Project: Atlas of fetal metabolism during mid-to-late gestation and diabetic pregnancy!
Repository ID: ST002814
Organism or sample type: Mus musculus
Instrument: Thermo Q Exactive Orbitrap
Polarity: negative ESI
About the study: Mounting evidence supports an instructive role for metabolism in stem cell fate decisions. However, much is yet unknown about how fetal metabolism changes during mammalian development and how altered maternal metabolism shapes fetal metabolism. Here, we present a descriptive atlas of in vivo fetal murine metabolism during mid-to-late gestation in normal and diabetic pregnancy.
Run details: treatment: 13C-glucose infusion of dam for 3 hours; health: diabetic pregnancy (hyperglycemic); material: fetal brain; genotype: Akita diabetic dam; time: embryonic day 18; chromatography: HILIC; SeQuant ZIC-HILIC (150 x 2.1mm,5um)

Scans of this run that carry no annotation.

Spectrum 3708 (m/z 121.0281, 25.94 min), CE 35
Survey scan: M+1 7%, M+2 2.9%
**+++ >33%** 121.028
**++ 8-33%** 94.992; 93.033; 82.887; 79.956

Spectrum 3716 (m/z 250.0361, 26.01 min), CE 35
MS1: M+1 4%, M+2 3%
**+++ >33%** 166.053

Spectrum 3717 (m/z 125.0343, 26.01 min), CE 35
**+++ >33%** 123.348; 107.453; 95.552

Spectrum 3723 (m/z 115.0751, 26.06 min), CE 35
**+++ >33%** 115.075; 71.012
**++ 8-33%** 71.049; 68.994
**+ <8%** 59.012; 57.888

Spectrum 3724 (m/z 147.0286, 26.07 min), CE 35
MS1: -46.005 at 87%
**+++ >33%** 147.028; 141.996; 127.860; 123.692; 83.752; 68.488; 52.727; 51.199

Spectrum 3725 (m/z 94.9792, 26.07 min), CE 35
**+++ >33%** 94.979; 76.969

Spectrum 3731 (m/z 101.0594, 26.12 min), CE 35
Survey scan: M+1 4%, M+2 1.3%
**+++ >33%** 60.008; 59.012; 57.033
**++ 8-33%** 84.008; 59.024; 59.001; 50.953

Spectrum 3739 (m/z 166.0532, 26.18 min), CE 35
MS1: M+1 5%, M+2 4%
**+++ >33%** 166.053; 79.956
**+ <8%** 122.966; 80.964; 68.994

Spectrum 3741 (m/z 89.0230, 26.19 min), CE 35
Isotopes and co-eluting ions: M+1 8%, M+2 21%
**+++ >33%** 89.023
**+ <8%** 73.893; 73.010; 59.013; 53.893; 52.023; 50.994

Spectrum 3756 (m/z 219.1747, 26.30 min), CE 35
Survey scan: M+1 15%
**+++ >33%** 219.175
**+ <8%** 219.272; 219.249; 219.131; 219.115; 219.092

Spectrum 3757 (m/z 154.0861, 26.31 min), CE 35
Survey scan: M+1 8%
**+++ >33%** 154.086
**++ 8-33%** 127.025; 85.003
**+ <8%** 131.116

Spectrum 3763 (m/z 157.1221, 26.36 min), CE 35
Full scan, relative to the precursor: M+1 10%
**+++ >33%** 157.122
**++ 8-33%** 113.060; 90.970
**+ <8%** 76.046; 70.035

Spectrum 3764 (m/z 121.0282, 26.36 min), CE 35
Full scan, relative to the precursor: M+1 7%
**+++ >33%** 121.028
**++ 8-33%** 111.885; 104.936; 94.992; 93.034; 79.956
**+ <8%** 61.911

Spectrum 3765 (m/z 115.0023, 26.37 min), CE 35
**+++ >33%** 71.012
**++ 8-33%** 115.003; 71.049; 68.994

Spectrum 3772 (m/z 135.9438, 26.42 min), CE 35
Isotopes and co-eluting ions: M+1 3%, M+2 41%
**+++ >33%** 135.944; 109.941
**+ <8%** 91.242

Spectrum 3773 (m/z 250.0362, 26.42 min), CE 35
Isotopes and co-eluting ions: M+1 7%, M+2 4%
**+++ >33%** 166.053
**+ <8%** 166.075

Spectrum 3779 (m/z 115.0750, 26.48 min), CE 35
**+++ >33%** 115.075; 71.012
**++ 8-33%** 71.049; 68.994

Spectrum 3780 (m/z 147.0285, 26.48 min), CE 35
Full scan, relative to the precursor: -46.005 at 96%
**+++ >33%** 147.027; 106.682; 85.807; 72.818; 69.096; 58.241; 56.454

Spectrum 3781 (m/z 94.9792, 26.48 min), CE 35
**+++ >33%** 94.979; 76.969

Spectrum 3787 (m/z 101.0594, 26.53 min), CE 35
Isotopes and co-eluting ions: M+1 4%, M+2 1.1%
**+++ >33%** 60.008; 59.012; 57.033
**++ 8-33%** 65.956; 59.024; 50.075

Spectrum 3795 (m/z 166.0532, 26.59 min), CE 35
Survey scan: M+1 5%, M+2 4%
**+++ >33%** 166.053; 79.956
**+ <8%** 122.966; 80.964; 68.994

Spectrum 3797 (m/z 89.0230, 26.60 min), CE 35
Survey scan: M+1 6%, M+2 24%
**+++ >33%** 89.023
**+ <8%** 73.010; 71.012

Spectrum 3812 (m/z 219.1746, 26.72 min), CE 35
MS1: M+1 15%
**+++ >33%** 219.175
**+ <8%** 219.259; 219.209; 219.130; 219.116; 219.097; 219.076

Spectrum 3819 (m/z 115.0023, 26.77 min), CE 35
**+++ >33%** 71.012
**++ 8-33%** 71.049; 68.994; 59.012
**+ <8%** 115.002; 109.034; 99.059

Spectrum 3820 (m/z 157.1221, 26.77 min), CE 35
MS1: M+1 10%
**+++ >33%** 157.122
**++ 8-33%** 113.059; 90.970
**+ <8%** 134.971; 108.851

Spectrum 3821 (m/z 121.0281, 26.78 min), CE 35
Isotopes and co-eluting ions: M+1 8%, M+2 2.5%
**+++ >33%** 121.028
**++ 8-33%** 111.021; 94.992; 93.033; 79.956; 79.897

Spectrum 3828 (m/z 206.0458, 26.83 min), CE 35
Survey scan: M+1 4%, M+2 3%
**+++ >33%** 166.053
**+ <8%** 79.956

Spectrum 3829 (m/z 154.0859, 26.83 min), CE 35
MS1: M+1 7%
**+++ >33%** 154.086
**++ 8-33%** 127.024; 85.003
**+ <8%** 121.117; 110.060; 69.096; 68.088; 66.034

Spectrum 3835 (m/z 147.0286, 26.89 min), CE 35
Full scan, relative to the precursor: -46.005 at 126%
**+++ >33%** 147.028; 102.944; 61.987; 59.970

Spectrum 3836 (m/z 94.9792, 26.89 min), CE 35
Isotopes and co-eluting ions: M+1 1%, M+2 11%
**+++ >33%** 94.979; 76.969
